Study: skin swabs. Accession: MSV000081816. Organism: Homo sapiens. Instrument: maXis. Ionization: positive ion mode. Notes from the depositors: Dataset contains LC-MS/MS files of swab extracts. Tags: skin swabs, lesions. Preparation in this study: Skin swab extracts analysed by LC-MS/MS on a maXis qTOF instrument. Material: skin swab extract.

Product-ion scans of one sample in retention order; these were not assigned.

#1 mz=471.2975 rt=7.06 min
masses = [89.062,107.069,117.089,133.084,145.087,177.116,187.149,188.107,195.119,233.067,273.183,278.117,341.279,347.318,391.341,392.345,392.745,409.217,413.178,455.315,469.284,469.319]
heights = [5.7,4.5,4.8,11.3,4.3,7.2,4.1,5.3,20.0,5.0,4.6,4.5,4.5,5.7,100.0,30.8,4.9,4.4,6.0,4.5,7.0,8.6]

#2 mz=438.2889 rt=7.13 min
masses = [107.088,109.100,119.091,126.102,144.085,149.131,165.131,189.165,191.183,192.164,196.879,203.180,205.193,228.194,247.181,247.200,261.181,282.056,326.101,329.189,329.255,393.351]
heights = [34.0,29.4,39.6,37.3,32.0,31.0,35.3,47.2,100.0,29.4,31.7,40.9,59.1,39.6,33.3,30.0,37.3,32.7,32.3,43.6,33.7,51.5]

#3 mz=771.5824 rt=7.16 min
masses = [89.060,131.105,133.090,145.121,189.148,215.201,229.214,230.218,273.242,293.199,331.286,423.298,428.300,526.371,603.320,647.353,706.203,767.535,768.552,769.491,769.529,771.572]
heights = [29.5,20.0,38.2,28.2,26.5,18.0,100.0,21.4,59.9,23.9,25.0,20.4,21.0,22.2,18.7,28.5,19.0,60.1,64.6,30.7,26.0,74.8]

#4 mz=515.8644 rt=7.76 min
masses = [89.078,127.170,132.099,133.108,144.101,177.138,180.130,188.145,210.153,221.180,313.361,322.314,357.403,377.280,384.310,395.797,413.365,481.340,507.440,507.945,508.946,513.465]
heights = [51.5,60.4,38.4,69.2,49.2,40.3,33.1,38.0,64.9,100.0,33.1,35.4,39.7,34.4,37.1,48.2,33.4,48.9,77.1,34.8,36.7,40.6]

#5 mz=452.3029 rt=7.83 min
masses = [85.104,89.060,113.131,147.099,161.115,177.112,185.197,219.027,251.167,265.159,269.218,270.287,314.330,319.267,329.694,357.357,433.283,437.222,441.805,442.318,450.327,452.298]
heights = [5.6,11.1,5.3,4.5,6.5,4.6,6.2,4.8,6.1,4.6,7.4,5.1,5.9,9.4,4.7,4.6,4.9,5.3,5.5,9.2,10.4,100.0]

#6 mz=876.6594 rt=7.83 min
masses = [87.048,131.072,155.175,177.124,184.076,193.145,430.767,541.603,714.800,734.117,740.963,779.559,780.542,781.548,832.573,847.293,859.506,859.609,859.647,860.635,874.661,876.660]
heights = [5.5,5.2,5.8,5.2,5.9,5.6,8.4,8.8,6.3,7.5,5.8,16.0,8.6,6.4,8.2,6.2,5.1,9.5,5.6,6.7,10.4,100.0]

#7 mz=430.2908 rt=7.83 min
masses = [89.063,97.098,99.123,107.086,124.120,133.084,133.104,134.089,138.909,141.165,162.134,167.091,177.109,180.173,221.131,318.195,384.878,409.285,419.232,427.389,428.389,430.291]
heights = [5.8,7.4,6.2,7.9,6.3,7.4,5.9,5.8,6.6,6.1,7.8,7.7,8.1,6.4,6.1,8.2,5.7,6.1,9.1,8.3,8.4,100.0]

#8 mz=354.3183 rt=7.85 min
masses = [85.047,91.039,97.049,107.058,113.085,117.083,119.071,123.118,129.072,145.107,147.086,257.234,295.281,295.890,313.296,314.295,315.278,331.256,331.304,332.313,352.174,354.318]
heights = [5.7,6.6,5.6,5.8,6.1,12.8,7.1,5.4,4.9,5.5,7.8,9.6,13.2,6.1,12.6,7.1,5.5,7.1,80.8,10.0,6.0,100.0]

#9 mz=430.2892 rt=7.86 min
masses = [95.088,109.101,133.084,135.120,136.122,137.138,161.133,163.155,165.160,179.193,189.161,192.186,193.194,203.186,205.211,208.182,218.212,219.214,410.348,410.399,428.397,430.289]
heights = [27.9,100.0,67.7,24.0,25.2,25.8,26.1,31.2,27.3,28.5,22.5,58.7,50.4,26.1,30.6,25.5,22.0,26.1,24.6,35.9,54.3,93.2]

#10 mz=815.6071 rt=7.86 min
masses = [87.042,89.062,117.092,177.116,185.135,259.122,319.144,324.245,333.221,338.336,471.216,557.373,573.341,639.487,684.092,684.432,692.507,749.552,766.511,811.540,812.546,813.046]
heights = [70.0,76.9,64.6,60.0,80.0,55.3,67.7,62.3,71.5,56.1,60.7,56.9,50.8,71.5,82.3,83.0,53.1,96.1,56.9,100.0,58.4,62.3]

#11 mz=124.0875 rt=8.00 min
masses = [115.965,124.087]
heights = [6.4,100.0]

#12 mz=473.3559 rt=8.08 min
masses = [99.079,101.095,108.087,115.078,115.114,116.116,117.092,118.096,173.155,174.162,174.201,175.134,176.135,231.163,231.198,233.176,234.184,291.223,427.322,434.118,435.326,454.419]
heights = [20.1,11.4,9.6,33.1,65.6,14.7,100.0,16.3,68.1,20.9,14.6,98.3,29.4,8.7,18.0,81.7,12.6,11.6,9.1,8.7,8.6,14.0]

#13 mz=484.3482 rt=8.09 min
masses = [81.031,101.095,115.113,117.091,121.103,173.156,174.138,174.158,175.140,214.159,231.194,232.227,233.173,289.233,331.206,347.280,367.272,369.266,370.269,371.236,427.302,445.299]
heights = [57.6,12.2,100.0,67.2,12.8,73.9,9.6,20.0,17.8,21.2,78.5,9.9,19.6,21.7,12.7,16.1,10.6,11.2,9.9,32.7,22.3,13.9]

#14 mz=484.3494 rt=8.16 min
masses = [81.032,101.099,115.113,117.092,135.103,173.156,175.135,177.111,185.132,214.153,231.197,233.173,243.175,289.242,290.245,314.212,347.276,371.244,375.242,387.231,427.306,481.319]
heights = [34.5,9.2,100.0,26.3,7.6,92.7,16.0,6.5,9.6,23.9,24.7,12.8,22.1,12.2,6.7,6.4,19.6,14.2,6.3,7.2,6.7,8.3]

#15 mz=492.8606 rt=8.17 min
masses = [115.115,173.154,174.159,178.118,193.144,214.153,233.174,234.174,243.176,254.946,292.876,302.723,316.805,329.186,425.008,433.314,435.229,455.834,484.357,484.854,486.351,490.135]
heights = [100.0,86.6,34.3,41.0,49.8,29.3,31.4,39.7,56.9,32.2,28.4,30.1,25.5,30.5,27.2,30.1,27.2,29.7,37.2,33.1,36.0,26.4]

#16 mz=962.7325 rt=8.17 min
masses = [115.112,116.087,117.090,131.063,159.135,173.156,223.152,231.202,233.173,289.233,323.225,490.972,549.036,664.954,685.939,708.460,844.496,863.808,928.270,959.601,960.755,962.735]
heights = [12.0,7.1,11.3,8.1,7.0,29.1,7.4,11.6,7.5,6.8,7.3,6.3,6.8,8.6,6.3,9.1,7.0,9.9,9.0,11.3,6.9,100.0]

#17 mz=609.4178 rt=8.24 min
masses = [89.061,133.086,157.126,177.112,201.108,221.134,225.043,253.282,254.148,266.999,276.152,333.187,349.178,354.415,355.070,371.096,385.363,422.266,483.280,606.385,606.444,609.416]
heights = [100.0,56.7,51.1,56.7,46.2,45.0,57.1,42.0,55.6,50.1,53.8,60.6,45.3,41.4,66.9,62.2,49.0,59.8,42.3,47.8,54.1,89.8]

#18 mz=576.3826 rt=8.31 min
masses = [107.084,117.095,128.151,131.111,133.088,166.128,185.111,195.188,204.983,253.297,271.262,299.304,349.217,409.197,434.256,489.334,505.331,513.757,543.897,546.372,573.915,576.382]
heights = [9.2,10.4,10.9,8.1,8.8,9.1,10.9,8.1,8.0,8.1,10.4,11.5,12.6,14.3,9.0,13.9,8.1,9.4,9.4,10.1,13.7,100.0]

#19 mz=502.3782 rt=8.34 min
masses = [87.044,97.099,115.074,115.112,117.091,118.101,133.090,157.122,158.130,173.153,173.221,174.155,175.135,203.168,233.175,234.177,291.216,292.219,349.265,407.295,425.310,483.353]
heights = [4.9,4.5,9.5,49.0,100.0,3.7,3.3,4.9,3.3,52.3,3.9,7.8,37.7,3.5,42.9,4.4,27.0,3.3,4.0,5.6,3.9,3.6]

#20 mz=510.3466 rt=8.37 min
masses = [81.033,115.111,133.087,173.156,174.153,186.143,211.136,214.153,231.198,233.177,253.031,289.232,310.036,330.250,347.292,351.860,354.971,387.270,423.197,487.313,507.573,510.342]
heights = [28.2,77.6,17.2,100.0,15.3,19.4,14.1,32.2,67.8,14.1,15.1,23.6,17.2,16.7,18.5,16.9,13.9,26.8,13.7,20.6,14.4,63.4]

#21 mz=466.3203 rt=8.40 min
masses = [89.060,97.099,127.068,165.147,170.195,207.031,221.062,228.122,258.083,284.814,296.332,304.822,345.299,382.752,383.784,393.309,403.381,422.969,426.716,463.295,464.534,466.315]
heights = [34.8,15.6,29.6,34.0,32.4,36.4,20.4,25.6,32.8,17.2,22.4,43.2,20.0,27.6,34.4,30.8,21.2,19.6,24.0,26.0,19.2,100.0]

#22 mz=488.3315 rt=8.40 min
masses = [95.088,101.068,190.906,228.118,256.879,265.157,280.183,283.178,286.834,290.949,352.905,360.320,380.244,398.948,417.882,445.379,478.967,485.240,485.374,486.249,486.337,486.385]
heights = [30.8,41.1,67.1,51.4,50.0,39.7,60.3,43.8,32.9,89.7,23.3,30.1,84.9,45.2,25.3,60.3,26.0,24.0,100.0,48.6,42.5,59.6]

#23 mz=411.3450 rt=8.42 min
masses = [159.119,186.964,189.025,199.189,209.040,211.168,232.125,246.018,260.944,300.203,301.144,326.729,338.337,349.895,369.137,392.352,393.359,409.748,411.341]
heights = [6.0,4.8,5.6,5.7,2.5,3.0,4.6,5.4,3.5,4.3,6.2,5.6,3.4,6.4,3.9,5.9,6.1,3.6,100.0]

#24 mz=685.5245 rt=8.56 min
masses = [89.063,115.076,127.149,175.131,177.095,177.129,233.179,235.166,251.170,261.222,262.222,309.214,310.209,319.260,320.270,349.258,359.307,377.301,549.350,683.112,683.426,685.528]
heights = [4.2,7.5,12.5,18.4,5.0,12.7,11.2,4.4,4.6,100.0,12.7,7.0,5.6,60.3,23.1,4.6,4.5,16.7,4.8,6.0,9.2,31.2]

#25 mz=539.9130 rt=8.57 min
masses = [115.114,117.092,146.135,173.154,174.159,175.132,214.156,231.194,233.176,243.171,281.290,282.288,289.238,308.258,347.276,367.266,369.263,371.240,427.302,429.286,536.607,537.610]
heights = [100.0,43.8,11.3,82.5,26.7,26.0,26.4,31.9,50.7,13.3,14.6,14.2,14.4,13.8,38.0,15.5,35.0,25.6,17.2,25.5,18.9,20.2]

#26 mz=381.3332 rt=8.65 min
masses = [149.085,212.095,255.940,337.888,361.248,379.237,379.301,381.333]
heights = [4.0,2.2,1.1,3.2,2.4,1.8,1.9,100.0]

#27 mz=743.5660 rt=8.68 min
masses = [117.093,173.124,175.134,177.124,193.125,233.178,261.222,262.224,291.225,309.214,319.264,320.263,366.242,377.308,378.307,389.256,435.350,582.416,662.499,741.816,741.975,743.561]
heights = [11.4,10.9,26.7,7.2,10.6,7.3,100.0,11.2,11.6,8.8,52.1,7.8,6.2,9.8,8.4,6.6,13.5,10.1,12.2,10.9,7.2,24.4]

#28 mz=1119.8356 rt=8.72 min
masses = [101.097,115.112,117.091,173.153,174.157,189.146,231.195,232.196,233.183,289.236,290.241,291.218,347.276,348.287,405.317,406.327,407.292,465.331,481.375,521.395,582.398,1119.827]
heights = [9.6,36.8,15.4,100.0,10.6,4.5,71.3,11.1,6.7,26.8,7.9,7.9,23.4,4.9,10.9,5.1,4.4,6.1,4.3,4.4,6.0,41.6]

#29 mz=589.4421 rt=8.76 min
masses = [115.113,116.112,117.091,138.908,173.154,175.134,207.106,224.166,231.156,231.200,232.164,281.186,291.214,349.256,367.261,401.071,405.246,442.308,550.951,567.286,587.543,589.441]
heights = [7.6,5.0,8.0,3.9,6.3,9.1,4.2,6.2,4.2,9.0,4.2,5.3,4.6,4.5,4.1,5.6,4.0,4.4,4.3,4.8,13.3,100.0]

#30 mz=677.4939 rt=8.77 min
masses = [99.083,177.112,243.130,272.235,289.200,302.824,303.134,315.302,383.241,398.300,471.728,540.855,560.504,584.775,597.888,613.407,629.413,629.911,663.087,673.529,674.470,677.493]
heights = [5.5,9.9,5.2,4.8,6.7,5.6,5.5,4.8,4.9,5.0,6.2,6.5,6.0,4.9,5.5,7.7,6.0,6.4,7.2,7.1,8.8,100.0]

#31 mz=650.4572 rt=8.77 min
masses = [99.086,101.061,102.063,117.096,157.125,157.152,175.137,215.171,228.118,235.090,257.226,318.005,483.307,528.275,560.942,621.400,629.419,647.434,647.499,648.425,648.740,650.465]
heights = [38.8,30.4,31.9,45.4,100.0,50.2,35.5,47.6,33.3,43.9,34.8,37.0,40.3,35.9,36.6,29.7,51.3,49.8,37.7,52.4,32.2,36.3]

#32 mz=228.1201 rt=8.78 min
masses = [141.935,143.953,147.148,168.137,183.080,186.090,193.155,228.122]
heights = [15.6,13.8,3.4,12.3,17.9,13.4,5.0,100.0]

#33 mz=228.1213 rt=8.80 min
masses = [182.961,228.123]
heights = [21.9,100.0]

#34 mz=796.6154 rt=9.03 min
masses = [101.095,115.078,117.090,133.093,137.107,160.145,175.129,227.199,228.208,233.178,262.193,263.233,293.204,347.237,378.781,544.863,639.456,640.453,737.483,751.149,794.525,796.614]
heights = [5.1,4.3,7.7,4.5,4.9,4.4,7.6,100.0,18.2,4.5,5.3,5.9,4.8,5.3,4.6,5.3,4.7,7.7,5.1,5.7,5.9,65.1]

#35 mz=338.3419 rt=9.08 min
masses = [95.086,131.942,135.115,153.124,156.142,169.109,198.188,219.210,253.122,254.282,292.216,295.870,296.837,300.026,321.281,321.326,322.324]
heights = [72.8,17.5,19.4,71.9,99.0,100.0,51.5,62.1,75.7,68.0,86.4,74.8,31.1,60.2,39.8,68.0,55.4]

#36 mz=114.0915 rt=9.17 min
masses = [82.754,114.093]
heights = [4.3,100.0]

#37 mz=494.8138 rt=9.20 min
masses = [97.101,98.988,189.162,217.802,218.864,267.166,275.801,305.801,318.799,325.810,361.825,379.162,406.791,453.778,465.782,471.791,472.798,472.990,489.794,493.262,493.279,494.814]
heights = [23.5,26.4,34.1,27.2,32.6,31.9,36.6,21.7,100.0,23.5,23.5,31.9,39.8,27.2,23.5,48.9,27.5,30.8,24.3,28.3,40.9,32.6]

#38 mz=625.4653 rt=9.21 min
masses = [76.073,115.110,190.973,206.135,223.070,241.075,252.982,254.925,270.011,272.802,289.935,305.254,316.870,475.286,475.390,536.501,545.899,579.542,621.413,622.039,623.363,625.462]
heights = [6.5,7.2,8.8,9.8,5.3,8.2,5.9,5.5,6.3,6.7,5.6,6.2,6.4,6.4,5.3,6.8,5.3,5.5,5.5,8.4,5.7,100.0]

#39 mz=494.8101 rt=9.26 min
masses = [125.094,139.053,161.067,190.870,228.118,228.806,244.791,255.011,270.092,274.797,300.032,310.830,316.791,318.792,319.804,359.769,363.785,408.760,426.803,438.838,451.791,489.808]
heights = [28.6,26.4,16.8,16.2,20.3,19.2,29.1,25.6,18.4,21.4,19.2,16.5,19.5,100.0,19.0,21.7,30.5,18.7,19.0,18.4,18.1,31.6]

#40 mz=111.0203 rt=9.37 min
masses = [100.016]
heights = [100.0]

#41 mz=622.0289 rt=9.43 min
masses = [99.081,178.130,199.100,228.122,259.243,269.938,270.000,344.247,393.967,394.161,403.815,413.981,417.243,475.991,539.992,559.027,560.531,566.860,619.419,619.459,620.472,622.036]
heights = [12.2,15.3,11.6,22.6,13.3,18.1,13.6,20.7,11.6,9.7,11.0,11.1,14.7,10.4,13.5,10.0,13.3,10.8,12.7,14.5,14.1,100.0]

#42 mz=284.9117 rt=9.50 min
masses = [164.123,215.886,216.891,220.866,228.117,230.870,239.229,243.883,245.886,256.122,259.916,261.893,263.896]
heights = [37.4,24.2,25.2,12.8,66.7,36.7,4.0,100.0,50.8,35.4,24.6,61.6,18.5]

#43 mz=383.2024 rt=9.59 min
masses = [207.062,228.115,250.056,272.159,280.784,301.029,301.153,338.743,343.195,350.818,381.241,383.204]
heights = [12.5,11.1,2.1,15.2,4.3,18.6,5.2,11.8,16.3,3.2,7.3,100.0]

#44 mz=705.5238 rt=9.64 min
masses = [101.099,115.075,115.111,117.092,119.098,145.120,173.154,174.159,174.189,175.134,203.162,231.199,233.178,234.178,289.241,291.217,349.261,407.300,425.309,523.396,579.403,703.504]
heights = [16.0,26.5,68.7,65.6,12.1,9.2,73.4,31.0,9.1,100.0,8.9,18.3,75.3,15.4,8.9,53.8,27.1,13.5,8.5,10.2,8.7,9.7]

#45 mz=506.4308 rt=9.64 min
masses = [82.992,183.214,190.986,262.067,265.191,281.297,282.276,299.034,299.304,306.232,310.314,323.849,337.163,347.179,352.107,425.056,442.863,446.932,447.404,448.416,468.000,504.440]
heights = [40.8,81.6,27.1,31.2,67.0,22.2,100.0,24.8,19.5,26.8,18.9,19.8,16.0,15.2,20.1,21.3,20.1,17.8,70.0,15.5,20.4,21.6]

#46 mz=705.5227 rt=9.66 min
masses = [101.099,115.077,115.113,116.078,117.092,159.141,173.154,174.166,175.136,189.148,231.198,233.177,234.178,235.184,269.155,289.240,291.217,349.256,425.316,523.380,581.432,639.481]
heights = [7.0,15.0,84.9,10.0,97.3,7.6,100.0,9.0,58.8,5.6,13.2,29.0,10.8,8.1,5.8,6.4,28.9,16.9,6.4,7.6,5.8,5.6]

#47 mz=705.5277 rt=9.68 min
masses = [97.068,99.079,115.074,115.113,116.118,117.092,173.154,174.156,175.134,176.138,231.195,232.183,233.175,234.183,289.237,291.214,349.253,407.307,465.340,466.349,630.804,702.803]
heights = [6.1,7.0,16.7,40.0,19.2,100.0,96.0,20.0,75.7,18.9,20.1,5.7,47.9,13.0,12.7,24.7,7.7,7.5,5.6,6.1,5.6,5.7]

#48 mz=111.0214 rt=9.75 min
masses = [88.004,111.020]
heights = [26.9,100.0]

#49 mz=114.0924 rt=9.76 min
masses = [113.096,114.028,114.093,114.406]
heights = [20.4,18.2,100.0,4.7]

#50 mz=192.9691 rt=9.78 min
masses = [133.930,150.937,151.942,152.135,153.937,167.961,169.949,171.127]
heights = [21.7,17.8,100.0,8.7,15.4,20.5,29.2,19.3]

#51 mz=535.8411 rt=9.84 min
masses = [98.987,163.125,172.866,231.070,282.282,283.291,291.800,299.320,318.793,335.858,363.780,408.790,451.798,453.783,454.797,465.797,471.800,477.398,487.812,489.796,494.810,499.901]
heights = [16.9,19.2,28.5,15.7,47.7,18.0,25.2,38.0,84.9,18.0,20.7,26.9,18.8,100.0,29.1,27.1,60.1,16.1,42.6,38.2,18.4,16.7]

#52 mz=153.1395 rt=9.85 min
masses = [111.921,153.140]
heights = [6.5,100.0]

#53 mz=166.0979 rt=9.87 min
masses = [124.086,125.070,148.082,149.070,166.100]
heights = [3.8,6.7,9.9,9.2,100.0]

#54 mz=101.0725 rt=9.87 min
masses = [100.074,101.070]
heights = [14.4,100.0]

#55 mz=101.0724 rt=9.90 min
masses = [100.059,100.512,101.070,101.088,101.317]
heights = [27.3,69.3,100.0,31.7,4.4]

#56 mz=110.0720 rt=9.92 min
masses = [90.507,92.048,100.623]
heights = [100.0,6.1,7.3]

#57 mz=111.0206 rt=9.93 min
masses = [88.005,100.010,111.024]
heights = [16.3,100.0,69.9]

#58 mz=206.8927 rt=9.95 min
masses = [97.069,109.076,147.042,147.095,148.085,149.073,165.087,165.110,165.991,166.095,173.060,180.132,189.091,190.099]
heights = [69.7,84.8,51.8,59.8,34.8,51.8,46.5,100.0,73.2,68.8,75.9,56.3,74.1,92.9]

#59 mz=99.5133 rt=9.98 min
masses = [83.996,84.996,87.003,88.006,90.009,91.009,97.012,98.006]
heights = [31.9,48.6,73.5,100.0,56.3,56.8,47.7,28.3]

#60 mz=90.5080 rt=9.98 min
masses = [78.000,79.995,82.998,83.997,88.004,88.038,89.003]
heights = [99.4,13.7,100.0,48.0,67.4,27.4,50.3]
